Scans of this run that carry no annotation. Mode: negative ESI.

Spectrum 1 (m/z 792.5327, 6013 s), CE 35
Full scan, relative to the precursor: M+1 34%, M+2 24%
[774.7192, 4]|[773.7504, 4]|[747.8010, 2]|[746.6490, 1]|[742.4503, 100]|[733.8380, 2]|[731.5568, 2]|[537.4595, 2]|[279.3251, 1]

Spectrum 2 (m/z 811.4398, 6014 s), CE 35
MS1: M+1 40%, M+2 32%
[793.6136, 52]|[792.9694, 36]|[790.9949, 29]|[779.4337, 100]|[775.8969, 15]|[767.5942, 18]|[765.7895, 13]|[764.9667, 22]|[757.4603, 30]|[743.6432, 11]|[736.9145, 11]|[731.0731, 12]|[722.7399, 15]|[719.5518, 12]|[704.8636, 12]|[680.8954, 11]|[677.6595, 11]|[676.9697, 14]|[675.4988, 11]|[623.5817, 17]|[611.8561, 13]|[578.6558, 11]|[555.4199, 13]|[533.4186, 13]|[531.3121, 25]|[523.3419, 17]|[495.3018, 11]|[279.2830, 20]

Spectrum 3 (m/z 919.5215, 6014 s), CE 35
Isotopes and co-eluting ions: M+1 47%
[902.8112, 2]|[901.7874, 6]|[774.5557, 100]|[773.4536, 35]|[756.6776, 1]|[755.8777, 5]|[667.2219, 1]|[615.8059, 1]|[506.4264, 14]|[505.2901, 11]|[488.3589, 6]|[487.3059, 8]|[432.3351, 2]|[414.2936, 4]|[413.2867, 6]

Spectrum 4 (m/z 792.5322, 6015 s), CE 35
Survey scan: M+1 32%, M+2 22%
[774.7175, 3]|[773.6498, 4]|[748.7058, 1]|[747.8566, 1]|[746.3517, 3]|[742.4033, 100]|[732.7950, 1]

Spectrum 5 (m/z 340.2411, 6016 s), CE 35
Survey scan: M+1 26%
[325.0423, 5]|[323.1537, 2]|[322.2648, 5]|[321.3138, 9]|[297.3132, 2]|[295.3062, 10]|[281.2050, 1]|[279.2776, 4]|[277.3073, 2]|[272.1743, 3]|[271.2146, 15]|[267.3178, 1]|[256.1894, 25]|[216.1733, 1]|[203.1888, 11]|[198.0806, 2]|[197.0343, 2]|[190.1075, 1]|[189.0217, 8]|[188.0679, 21]|[185.0631, 2]|[184.0240, 4]|[183.0658, 23]|[174.1040, 4]|[170.0849, 1]|[161.1448, 1]|[148.9753, 100]|[121.0972, 2]

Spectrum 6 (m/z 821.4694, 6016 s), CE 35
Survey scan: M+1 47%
[805.7940, 38]|[805.1026, 100]|[788.6546, 84]|[787.4736, 83]|[786.5150, 67]|[779.3493, 38]|[777.4262, 55]|[776.5556, 17]|[760.8519, 15]|[759.4114, 17]|[758.2808, 16]|[718.4194, 17]|[714.9683, 15]|[700.4377, 19]|[659.5120, 15]|[635.6298, 12]|[605.4995, 21]|[589.9646, 11]|[580.8023, 29]|[579.8716, 11]|[577.6135, 17]|[575.6221, 15]|[549.4866, 22]|[540.4835, 28]|[290.3337, 27]|[279.2897, 25]|[250.3151, 15]|[249.1292, 15]

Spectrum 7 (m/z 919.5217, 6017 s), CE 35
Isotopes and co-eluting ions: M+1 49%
[902.3229, 2]|[884.5422, 1]|[883.7681, 1]|[876.3513, 2]|[862.0140, 2]|[774.5062, 100]|[773.4726, 22]|[756.5944, 8]|[755.6933, 2]|[719.6823, 2]|[667.4407, 2]|[506.3806, 10]|[505.4750, 14]|[488.2537, 7]|[487.3181, 6]|[450.2094, 2]|[432.2239, 4]|[431.2389, 9]|[414.3591, 6]|[413.4743, 2]|[285.2866, 2]|[267.1864, 2]

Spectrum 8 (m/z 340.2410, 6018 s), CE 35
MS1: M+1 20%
[325.0378, 4]|[323.2606, 2]|[322.3063, 5]|[321.3057, 6]|[297.1910, 3]|[296.3245, 2]|[295.3429, 11]|[280.2932, 1]|[279.2589, 5]|[272.2279, 2]|[271.1439, 17]|[256.2515, 27]|[253.1933, 2]|[218.1418, 1]|[216.1318, 1]|[203.2444, 8]|[196.9610, 1]|[189.1165, 10]|[188.1105, 22]|[185.0415, 2]|[183.9944, 7]|[182.9489, 19]|[174.0465, 3]|[173.1649, 1]|[161.1139, 2]|[150.1506, 1]|[149.0339, 100]|[121.0013, 4]

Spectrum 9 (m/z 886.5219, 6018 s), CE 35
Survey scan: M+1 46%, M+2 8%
[871.2354, 25]|[868.7708, 55]|[868.1291, 31]|[867.2401, 100]|[866.1583, 32]|[859.0192, 40]|[854.3565, 15]|[849.7866, 18]|[845.8887, 61]|[842.6246, 65]|[840.5871, 33]|[828.4205, 27]|[826.3162, 26]|[824.7007, 16]|[823.5425, 23]|[813.9424, 25]|[810.1516, 17]|[801.8809, 99]|[788.5869, 23]|[748.8426, 20]|[742.4210, 85]|[707.7689, 21]|[699.8082, 19]|[601.7953, 27]|[584.9661, 17]|[537.9010, 75]|[349.3911, 21]|[273.0432, 40]

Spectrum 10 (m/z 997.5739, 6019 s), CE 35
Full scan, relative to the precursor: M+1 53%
[979.7688, 100]|[953.8750, 56]|[937.0946, 26]|[931.1373, 32]|[849.1305, 24]|[758.3226, 46]|[749.7149, 82]|[667.3724, 39]|[609.1135, 31]|[606.0090, 52]|[581.2865, 18]|[578.9762, 20]|[553.5253, 89]|[530.9504, 67]

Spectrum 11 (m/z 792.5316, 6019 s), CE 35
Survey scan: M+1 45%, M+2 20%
[775.5346, 19]|[774.5914, 6]|[772.7209, 3]|[763.8445, 1]|[759.9854, 1]|[749.0499, 5]|[747.9028, 1]|[747.2812, 2]|[743.4316, 100]|[733.9182, 9]|[733.0450, 1]|[731.8340, 2]|[730.7678, 2]|[728.9518, 1]|[721.5253, 1]|[707.1192, 2]|[705.6028, 4]|[677.6619, 2]|[647.7498, 2]|[633.5300, 3]|[593.8278, 1]|[579.5172, 3]|[537.4001, 14]|[529.1814, 2]|[477.4221, 2]|[463.5690, 1]|[455.3134, 2]|[419.3201, 2]

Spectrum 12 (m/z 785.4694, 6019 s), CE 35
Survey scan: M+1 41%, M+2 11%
[770.3029, 14]|[768.2615, 15]|[767.4980, 24]|[766.7171, 29]|[765.1158, 17]|[757.7615, 14]|[749.3287, 72]|[744.7896, 14]|[740.2969, 29]|[733.2919, 13]|[707.8161, 16]|[707.0520, 74]|[704.7592, 27]|[701.5768, 20]|[697.6978, 18]|[682.0022, 14]|[673.3294, 13]|[650.7535, 12]|[625.1816, 16]|[571.3799, 15]|[464.6935, 12]|[463.1098, 15]|[455.0251, 100]|[454.1918, 80]|[431.5251, 14]|[412.7490, 22]|[381.3543, 24]|[299.1281, 14]

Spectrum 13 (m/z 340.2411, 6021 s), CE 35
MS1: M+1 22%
[325.2477, 5]|[323.1734, 3]|[322.3403, 5]|[321.3299, 13]|[297.1544, 2]|[296.2924, 5]|[295.3345, 11]|[281.3457, 2]|[277.3148, 2]|[272.3054, 3]|[271.3282, 15]|[256.1509, 28]|[253.1356, 2]|[216.2685, 1]|[203.2504, 9]|[197.0579, 2]|[189.1420, 11]|[188.1360, 21]|[184.1178, 7]|[182.9548, 23]|[174.0669, 4]|[173.1416, 3]|[169.9292, 1]|[160.9101, 1]|[150.0553, 1]|[149.0379, 100]|[121.0496, 3]

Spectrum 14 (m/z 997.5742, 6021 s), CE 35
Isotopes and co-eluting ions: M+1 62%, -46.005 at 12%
[980.5906, 100]|[976.7947, 40]|[961.8434, 52]|[952.7231, 34]|[932.7290, 34]|[930.0156, 58]|[898.8467, 31]|[844.4845, 67]|[743.3969, 31]|[609.2751, 31]|[587.8845, 43]|[545.0081, 34]|[429.2556, 40]

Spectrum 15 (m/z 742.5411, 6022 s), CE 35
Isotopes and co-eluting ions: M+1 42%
[724.5819, 5]|[723.4988, 2]|[706.2607, 1]|[697.6491, 2]|[679.5483, 1]|[506.4603, 1]|[505.1075, 3]|[504.3750, 1]|[480.3947, 14]|[479.6992, 1]|[412.2528, 50]|[281.2869, 1]|[279.2509, 100]|[255.2869, 30]

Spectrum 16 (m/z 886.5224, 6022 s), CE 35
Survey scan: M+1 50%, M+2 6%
[868.4088, 60]|[865.9825, 41]|[857.7294, 8]|[850.4332, 100]|[846.8289, 24]|[842.9157, 50]|[842.2664, 21]|[840.6144, 33]|[836.1158, 19]|[827.2480, 30]|[826.6188, 16]|[802.6890, 30]|[789.4283, 14]|[787.4813, 15]|[786.2099, 60]|[754.3531, 17]|[747.6351, 13]|[742.7591, 20]|[742.1524, 40]|[740.6169, 20]|[726.7891, 13]|[720.2707, 27]|[689.8878, 12]|[682.5765, 22]|[667.0812, 10]|[622.5956, 25]|[441.0505, 37]

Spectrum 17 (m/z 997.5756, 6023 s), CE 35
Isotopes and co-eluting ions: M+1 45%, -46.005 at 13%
[980.1372, 100]|[979.3318, 21]|[978.6637, 58]|[957.0579, 58]|[953.0532, 32]|[934.9380, 29]|[918.0042, 38]|[895.6479, 54]|[881.7507, 30]|[876.5985, 20]|[794.6536, 23]|[785.6023, 40]|[734.3937, 36]|[733.4346, 27]|[712.7424, 27]|[684.4882, 80]|[668.4528, 36]|[541.5212, 45]|[521.4564, 45]|[478.2044, 47]

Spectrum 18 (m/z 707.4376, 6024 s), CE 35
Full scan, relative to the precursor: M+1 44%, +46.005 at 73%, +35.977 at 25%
[689.6503, 34]|[688.7238, 10]|[679.1181, 3]|[673.6442, 3]|[671.5529, 7]|[665.7773, 3]|[663.6904, 12]|[662.9266, 8]|[661.9485, 5]|[653.4084, 5]|[649.7291, 3]|[649.0549, 5]|[647.7422, 4]|[645.7442, 5]|[645.0266, 8]|[631.4694, 3]|[621.4096, 2]|[619.7141, 3]|[605.7975, 2]|[513.0911, 15]|[489.5471, 2]|[471.2879, 5]|[447.1954, 62]|[443.3931, 8]|[429.3362, 37]|[277.2440, 100]|[253.2475, 10]|[211.0996, 73]

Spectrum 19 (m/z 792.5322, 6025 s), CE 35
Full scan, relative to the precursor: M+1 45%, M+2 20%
[775.5679, 14]|[774.7084, 5]|[757.4964, 1]|[749.6404, 3]|[747.3870, 4]|[743.4366, 100]|[733.6096, 4]|[729.5159, 2]|[719.6081, 3]|[709.6251, 2]|[701.3505, 2]|[677.9647, 1]|[673.7778, 2]|[576.7366, 1]|[563.3969, 1]|[561.5367, 2]|[549.2383, 2]|[539.5289, 1]|[538.2838, 3]|[537.2602, 9]|[510.6002, 1]|[507.7964, 1]|[485.5105, 1]|[453.3463, 1]|[419.8545, 1]|[281.2732, 3]|[279.2527, 3]|[225.0709, 2]

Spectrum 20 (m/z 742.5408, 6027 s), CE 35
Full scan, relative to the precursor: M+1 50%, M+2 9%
[724.6522, 7]|[723.7997, 3]|[705.6237, 1]|[697.7433, 1]|[681.5901, 1]|[505.4437, 2]|[504.5303, 4]|[486.0884, 2]|[480.3267, 20]|[462.4815, 1]|[412.3432, 73]|[410.3278, 1]|[279.2500, 100]

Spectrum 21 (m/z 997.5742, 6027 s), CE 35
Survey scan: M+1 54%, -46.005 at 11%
[981.3572, 16]|[980.6136, 100]|[954.6135, 7]|[938.3021, 9]|[935.9310, 8]|[918.4470, 9]|[914.1554, 8]|[904.0140, 17]|[900.2571, 11]|[868.7222, 8]|[846.1233, 6]|[667.9779, 19]|[473.6521, 14]|[447.8779, 6]

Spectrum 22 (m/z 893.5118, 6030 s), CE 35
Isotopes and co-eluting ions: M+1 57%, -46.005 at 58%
[875.8194, 72]|[874.8799, 80]|[873.0515, 18]|[857.5546, 100]|[849.7049, 17]|[847.4720, 21]|[846.7704, 26]|[833.6644, 27]|[831.0483, 66]|[817.3948, 19]|[814.8947, 29]|[795.7260, 22]|[787.6460, 19]|[778.8278, 26]|[774.8721, 23]|[773.1622, 15]|[747.5128, 57]|[745.6294, 26]|[740.9493, 21]|[719.6166, 24]|[663.6174, 21]|[661.0504, 14]|[642.9879, 28]|[593.2346, 24]|[549.5963, 31]|[510.8444, 16]|[493.2416, 33]|[343.1420, 14]

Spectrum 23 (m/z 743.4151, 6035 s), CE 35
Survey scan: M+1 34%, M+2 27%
[725.6440, 3]|[724.5754, 4]|[707.2216, 24]|[699.7640, 1]|[507.3928, 45]|[505.2698, 1]|[487.4216, 1]|[483.3660, 2]|[481.3334, 6]|[480.3839, 16]|[462.3726, 2]|[447.2437, 1]|[429.2247, 2]|[413.3166, 19]|[412.2791, 48]|[280.3365, 32]|[279.2481, 100]|[277.1975, 5]|[255.2902, 30]|[211.2274, 1]

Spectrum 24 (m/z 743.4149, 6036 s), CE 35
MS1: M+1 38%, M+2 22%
[725.6395, 4]|[724.5732, 5]|[707.2252, 22]|[706.6187, 2]|[507.3148, 44]|[505.3647, 1]|[504.5465, 2]|[489.3521, 1]|[483.4322, 2]|[481.4001, 7]|[480.3568, 15]|[463.3596, 1]|[462.3892, 2]|[447.3391, 2]|[429.3488, 1]|[415.3139, 1]|[413.3887, 16]|[412.3057, 59]|[280.2873, 31]|[279.2653, 100]|[277.2469, 5]|[255.2676, 31]|[211.2445, 1]

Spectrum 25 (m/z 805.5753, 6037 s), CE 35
[787.6852, 7]|[776.9710, 1]|[760.7115, 1]|[759.3216, 34]|[747.5893, 3]|[745.4968, 100]|[744.6016, 22]|[743.5790, 9]|[660.3542, 1]|[537.3647, 1]|[282.3184, 1]

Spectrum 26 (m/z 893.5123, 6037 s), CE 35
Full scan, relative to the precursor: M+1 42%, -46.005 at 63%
[877.4713, 20]|[876.7440, 27]|[875.7283, 59]|[874.9249, 100]|[857.8034, 22]|[856.6948, 44]|[849.4963, 20]|[848.7938, 45]|[847.5520, 53]|[846.8078, 35]|[833.5714, 53]|[832.6763, 49]|[789.4279, 57]|[762.0110, 32]|[747.6810, 23]|[746.8912, 26]|[746.1482, 66]|[731.7292, 25]|[710.9764, 24]|[663.3299, 30]|[649.7970, 17]|[635.4200, 33]|[607.5958, 28]|[563.5168, 23]|[507.5189, 32]|[485.3185, 17]|[385.2588, 27]|[343.1725, 35]

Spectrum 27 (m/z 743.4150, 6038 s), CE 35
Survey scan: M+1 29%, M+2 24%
[725.6354, 4]|[724.5702, 8]|[707.3026, 26]|[699.7547, 1]|[513.3528, 1]|[507.2848, 43]|[504.3124, 1]|[489.1844, 1]|[483.3316, 3]|[481.3517, 8]|[480.2434, 14]|[447.0953, 2]|[415.2810, 1]|[413.3954, 16]|[412.2548, 74]|[280.2949, 32]|[279.2217, 100]|[256.2925, 6]|[211.2458, 2]

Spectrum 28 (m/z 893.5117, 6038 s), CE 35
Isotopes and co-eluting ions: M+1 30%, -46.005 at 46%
[876.0349, 85]|[874.9188, 100]|[873.8177, 29]|[858.3012, 18]|[857.5167, 52]|[856.3683, 27]|[848.9650, 25]|[847.1865, 58]|[836.1918, 15]|[833.6201, 33]|[831.7293, 18]|[830.5505, 44]|[821.4961, 17]|[820.1338, 25]|[819.4338, 25]|[791.7330, 23]|[757.8207, 15]|[709.6680, 15]|[706.5816, 19]|[703.9177, 35]|[686.9572, 30]|[637.1229, 29]|[634.7383, 20]|[620.4443, 23]|[581.5126, 15]|[455.0452, 16]|[374.0278, 20]|[293.0095, 16]

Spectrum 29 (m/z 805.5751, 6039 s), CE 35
[787.9899, 3]|[787.2071, 6]|[769.3585, 2]|[761.6824, 3]|[760.7835, 1]|[759.4640, 42]|[758.6497, 3]|[747.9896, 1]|[745.5156, 100]|[744.6401, 29]|[743.4067, 8]|[737.3392, 1]|[719.7433, 1]|[717.3793, 1]|[713.2410, 2]|[282.1131, 1]|[280.3073, 1]

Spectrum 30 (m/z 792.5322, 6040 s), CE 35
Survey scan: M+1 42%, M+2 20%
[774.5374, 6]|[773.6520, 8]|[748.7380, 1]|[747.7975, 2]|[742.4847, 100]|[734.8566, 1]|[733.8159, 2]|[730.7220, 1]

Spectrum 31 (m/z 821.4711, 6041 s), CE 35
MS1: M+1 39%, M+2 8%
[803.8011, 5]|[802.6553, 10]|[785.8000, 1]|[776.8541, 1]|[775.2699, 100]|[774.6097, 6]|[770.5944, 1]|[768.3257, 1]|[761.7818, 2]|[760.7476, 3]|[759.6992, 3]|[757.4337, 2]|[743.6650, 3]|[692.6788, 1]|[677.4012, 8]|[633.3050, 1]|[565.4230, 3]|[564.3676, 4]|[563.2488, 1]|[543.4103, 3]|[539.2521, 6]|[537.6893, 1]|[525.1906, 2]|[491.3870, 2]|[445.2448, 4]|[307.1520, 3]|[281.2248, 1]|[249.2007, 4]

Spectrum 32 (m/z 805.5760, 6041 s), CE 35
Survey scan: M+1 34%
[787.6509, 14]|[786.3494, 2]|[776.9230, 4]|[769.6838, 1]|[761.5922, 5]|[760.0336, 2]|[759.4328, 47]|[758.6862, 6]|[747.6738, 3]|[746.1545, 3]|[745.5300, 100]|[744.7709, 42]|[743.7333, 11]|[742.8217, 2]|[700.8895, 1]|[689.5198, 2]|[633.5082, 2]|[475.2013, 1]

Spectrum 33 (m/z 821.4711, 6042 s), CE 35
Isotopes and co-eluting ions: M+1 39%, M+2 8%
[804.8354, 5]|[803.7748, 15]|[791.8134, 2]|[787.7618, 1]|[786.6141, 15]|[777.7228, 4]|[776.4105, 100]|[775.4744, 17]|[761.8570, 2]|[759.8034, 2]|[741.7696, 2]|[736.4307, 2]|[730.7098, 2]|[678.3365, 6]|[677.2336, 3]|[663.6933, 1]|[661.7868, 2]|[607.5182, 2]|[566.4791, 2]|[565.4456, 9]|[540.4232, 1]|[539.2562, 14]|[499.3921, 1]|[446.3635, 3]|[445.3391, 3]|[339.2483, 1]|[307.1647, 4]|[277.3436, 2]

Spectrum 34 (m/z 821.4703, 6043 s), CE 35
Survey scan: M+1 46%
[803.5984, 4]|[802.6617, 3]|[775.2921, 100]|[761.8882, 1]|[760.9020, 2]|[760.0250, 1]|[677.3013, 10]|[633.2488, 1]|[565.3715, 2]|[564.6743, 3]|[543.2182, 2]|[540.3945, 2]|[539.3192, 5]|[525.2910, 2]|[445.2967, 3]|[307.3059, 2]|[249.2489, 3]

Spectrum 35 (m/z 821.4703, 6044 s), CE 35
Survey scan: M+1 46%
[804.4861, 10]|[803.6245, 15]|[786.4913, 12]|[777.7495, 5]|[776.4373, 100]|[775.5356, 14]|[763.6896, 2]|[761.6498, 3]|[759.3890, 5]|[744.9366, 3]|[735.5961, 3]|[730.8668, 2]|[716.9969, 2]|[705.2629, 2]|[687.5400, 3]|[678.4297, 10]|[677.4453, 2]|[619.8835, 2]|[603.3060, 2]|[566.5339, 4]|[565.4439, 5]|[541.5385, 4]|[540.2925, 3]|[539.4831, 9]|[538.8212, 4]|[446.1975, 4]|[445.3165, 6]|[250.2923, 3]

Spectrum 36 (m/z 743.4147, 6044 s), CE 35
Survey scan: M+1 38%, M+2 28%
[726.5515, 2]|[725.6156, 9]|[708.2324, 12]|[707.1986, 49]|[699.8951, 2]|[598.5778, 3]|[512.9466, 2]|[508.3629, 16]|[507.3280, 100]|[505.7510, 1]|[504.7714, 1]|[488.8079, 2]|[487.2277, 1]|[483.3269, 2]|[481.3865, 7]|[480.3515, 7]|[447.4420, 2]|[429.3525, 4]|[414.2646, 14]|[413.3301, 58]|[412.3187, 38]|[280.3083, 30]|[279.2419, 41]|[278.2104, 2]|[277.2431, 12]|[255.1743, 18]|[253.1274, 2]|[211.1642, 3]

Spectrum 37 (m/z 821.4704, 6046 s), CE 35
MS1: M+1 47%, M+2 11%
[803.6473, 3]|[802.7617, 2]|[785.6689, 1]|[777.8074, 1]|[776.3163, 1]|[775.2075, 100]|[762.5967, 2]|[761.7200, 1]|[760.9766, 1]|[760.2781, 1]|[757.4228, 2]|[744.5046, 1]|[743.4741, 2]|[742.4402, 1]|[677.4385, 6]|[565.3877, 3]|[564.4136, 2]|[563.5325, 2]|[543.2765, 2]|[540.4353, 3]|[539.3416, 6]|[537.2909, 2]|[445.3285, 6]|[307.3094, 2]|[263.2304, 1]|[249.1140, 2]

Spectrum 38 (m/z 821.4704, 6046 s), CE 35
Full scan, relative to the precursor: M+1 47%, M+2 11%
[804.7394, 7]|[803.6665, 20]|[786.7070, 21]|[786.0642, 8]|[777.8995, 4]|[776.4714, 100]|[775.7847, 22]|[763.9830, 3]|[761.7245, 7]|[760.6898, 2]|[760.0750, 4]|[758.7449, 2]|[747.7109, 5]|[745.5117, 3]|[731.0319, 3]|[717.3381, 5]|[678.5655, 4]|[677.8581, 12]|[565.5120, 10]|[563.7203, 3]|[541.4544, 4]|[540.4481, 3]|[539.4173, 18]|[446.1816, 5]|[445.2602, 4]|[263.3125, 5]|[250.2274, 2]|[249.2147, 4]

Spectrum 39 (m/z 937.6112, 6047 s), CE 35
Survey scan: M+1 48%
[935.9590, 10]|[922.7062, 18]|[921.8005, 85]|[921.1599, 13]|[919.7663, 3]|[867.9728, 2]|[825.4639, 2]|[811.8211, 2]|[741.5485, 4]|[712.1921, 3]|[711.3077, 1]|[699.6890, 13]|[686.4966, 3]|[685.5978, 18]|[684.7440, 2]|[683.6830, 100]|[681.3123, 2]|[625.5219, 3]|[555.0627, 2]|[431.1218, 2]

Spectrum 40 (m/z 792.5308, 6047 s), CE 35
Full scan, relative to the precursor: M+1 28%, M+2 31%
[774.5378, 5]|[773.5414, 7]|[772.1237, 1]|[756.3384, 1]|[748.6181, 2]|[747.7243, 4]|[746.2378, 4]|[742.3883, 100]|[732.9095, 2]|[731.9304, 4]|[730.6806, 1]|[729.5461, 2]|[717.7243, 1]|[711.7709, 1]|[636.6651, 1]|[537.3259, 3]|[342.9625, 2]|[293.0526, 1]|[279.1322, 2]

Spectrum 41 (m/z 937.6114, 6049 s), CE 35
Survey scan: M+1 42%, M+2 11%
[935.6887, 3]|[922.9979, 5]|[921.8044, 65]|[894.2063, 1]|[797.8554, 1]|[741.8043, 2]|[739.5602, 2]|[725.6946, 3]|[700.6594, 3]|[699.6108, 8]|[685.5729, 17]|[683.6267, 100]|[505.2222, 1]

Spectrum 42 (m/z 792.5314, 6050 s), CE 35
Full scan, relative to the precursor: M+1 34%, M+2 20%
[774.5681, 3]|[773.6922, 5]|[754.1636, 1]|[748.6299, 2]|[746.4942, 3]|[742.4445, 100]|[732.8808, 1]|[731.7736, 2]|[687.9385, 1]|[537.6524, 1]

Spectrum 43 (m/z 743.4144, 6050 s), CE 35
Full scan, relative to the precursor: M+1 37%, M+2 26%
[727.6844, 1]|[726.7957, 4]|[709.1362, 3]|[708.2574, 8]|[707.2677, 6]|[701.7784, 2]|[700.7741, 1]|[681.0623, 100]|[598.5677, 1]|[509.3381, 4]|[508.3317, 14]|[507.4923, 12]|[482.5559, 1]|[480.3414, 3]|[415.4145, 1]|[414.3151, 11]|[413.3159, 6]|[412.2220, 4]|[281.2449, 20]|[280.2573, 7]|[279.3339, 7]|[277.1793, 3]|[256.3161, 3]|[255.2142, 4]|[211.0195, 1]

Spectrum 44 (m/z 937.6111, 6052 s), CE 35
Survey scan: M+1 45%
[935.6470, 3]|[922.8337, 9]|[921.7645, 100]|[918.6479, 2]|[910.1293, 3]|[893.8198, 2]|[851.9760, 2]|[811.8772, 2]|[770.0814, 2]|[739.6311, 2]|[727.8570, 2]|[711.7536, 8]|[709.3987, 2]|[700.7463, 5]|[699.6195, 19]|[686.8295, 5]|[685.8101, 9]|[684.6528, 6]|[683.6417, 99]|[626.8906, 4]|[625.7487, 7]

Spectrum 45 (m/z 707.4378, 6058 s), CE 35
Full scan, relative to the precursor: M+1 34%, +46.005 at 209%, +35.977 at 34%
[689.6220, 34]|[688.8314, 26]|[679.7061, 3]|[663.6932, 12]|[662.6086, 10]|[661.3947, 4]|[648.6431, 5]|[647.6111, 9]|[646.9392, 4]|[645.6987, 9]|[644.9102, 6]|[643.7125, 3]|[642.8150, 5]|[635.6279, 3]|[621.4450, 4]|[619.6606, 3]|[603.9901, 3]|[513.1076, 19]|[471.5664, 4]|[447.2729, 27]|[443.4445, 10]|[429.2687, 41]|[279.3326, 3]|[278.2922, 4]|[277.2732, 100]|[253.1576, 8]|[241.2782, 3]|[211.1485, 43]

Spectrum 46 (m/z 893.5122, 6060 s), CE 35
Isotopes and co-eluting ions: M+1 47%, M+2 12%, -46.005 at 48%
[875.6761, 100]|[874.7391, 59]|[865.3661, 17]|[859.7397, 14]|[857.5657, 56]|[856.7302, 68]|[856.0200, 16]|[849.6015, 37]|[848.8273, 57]|[847.3391, 72]|[833.4244, 33]|[831.6696, 16]|[819.2888, 24]|[813.8777, 27]|[795.3401, 17]|[792.0668, 34]|[761.8250, 16]|[760.8491, 34]|[747.7621, 21]|[698.0385, 16]|[665.6366, 21]|[649.3470, 15]|[641.2407, 23]|[638.1120, 36]|[621.5148, 23]|[519.4979, 27]|[477.4143, 26]|[463.7064, 19]

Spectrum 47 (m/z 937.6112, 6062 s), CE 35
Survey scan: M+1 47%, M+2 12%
[935.9066, 7]|[923.8842, 15]|[922.8764, 100]|[921.8998, 49]|[910.8831, 2]|[905.5491, 2]|[896.9470, 3]|[878.6102, 2]|[826.8950, 2]|[813.0281, 2]|[795.4123, 3]|[756.7211, 5]|[715.8376, 3]|[712.7835, 3]|[700.7861, 13]|[699.7654, 5]|[686.7195, 11]|[685.6422, 30]|[684.6135, 80]|[683.5778, 66]|[669.5953, 2]|[636.0821, 2]|[593.5806, 1]|[487.4831, 3]|[460.4875, 3]|[388.3896, 2]

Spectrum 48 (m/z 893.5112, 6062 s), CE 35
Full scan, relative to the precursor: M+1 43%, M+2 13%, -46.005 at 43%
[875.4313, 100]|[873.0040, 28]|[862.8871, 20]|[857.7238, 12]|[856.5242, 18]|[853.9369, 12]|[852.9871, 20]|[847.7802, 19]|[846.9875, 29]|[839.9264, 21]|[837.8177, 17]|[835.8320, 14]|[833.1938, 18]|[831.9510, 26]|[821.8262, 17]|[802.8013, 11]|[793.8807, 13]|[789.2480, 14]|[787.4915, 20]|[747.3857, 13]|[741.1220, 17]|[680.9987, 19]|[639.2663, 12]|[623.1623, 13]|[587.3592, 26]|[543.3953, 12]|[523.4197, 11]|[452.5131, 27]

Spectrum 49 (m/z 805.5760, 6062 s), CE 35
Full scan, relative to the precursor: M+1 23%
[787.6562, 9]|[786.3549, 2]|[785.1443, 1]|[775.5958, 2]|[769.6367, 2]|[761.9134, 1]|[761.2960, 3]|[760.5341, 2]|[759.4105, 39]|[746.8531, 1]|[745.6292, 100]|[744.7138, 41]|[743.5697, 9]|[713.7119, 1]|[703.8433, 1]|[549.7595, 1]|[535.4077, 1]

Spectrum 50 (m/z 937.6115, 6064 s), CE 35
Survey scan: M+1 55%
[923.8839, 16]|[922.7615, 100]|[921.8055, 56]|[920.6492, 2]|[911.7216, 1]|[910.0588, 3]|[903.6969, 1]|[881.8818, 2]|[756.6166, 1]|[742.6449, 3]|[714.7162, 6]|[713.7211, 2]|[712.5463, 5]|[711.8204, 2]|[700.9138, 7]|[700.2249, 5]|[699.5351, 11]|[687.7209, 7]|[686.5882, 14]|[685.6675, 30]|[684.6755, 94]|[683.6044, 70]|[670.8450, 1]|[667.9639, 1]|[626.0643, 2]

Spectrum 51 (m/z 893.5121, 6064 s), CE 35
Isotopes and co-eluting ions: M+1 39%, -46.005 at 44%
[878.6439, 42]|[877.7432, 30]|[875.7350, 72]|[874.8034, 55]|[874.0275, 53]|[873.0844, 28]|[857.7334, 64]|[857.1198, 76]|[856.2062, 27]|[849.5645, 26]|[848.8301, 18]|[848.0151, 22]|[847.2405, 100]|[833.6999, 47]|[832.2836, 19]|[793.7173, 25]|[791.9540, 24]|[749.9492, 20]|[743.8076, 18]|[737.5182, 21]|[700.0648, 25]|[655.3664, 32]|[638.5247, 20]|[622.6994, 18]|[619.3791, 26]|[339.4209, 43]|[315.3077, 18]|[273.1202, 24]

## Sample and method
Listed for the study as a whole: Petroselinum crispum, blank sample
Instrument: LTQ-FT (Thermo Fisher Scientific)
Sample: organism: Petroselinum crispum; cultivar: Paramount; treatment: greenhouse grown, 34S labeled; tissue: shoot
Title: LC-MS analysis of parsley
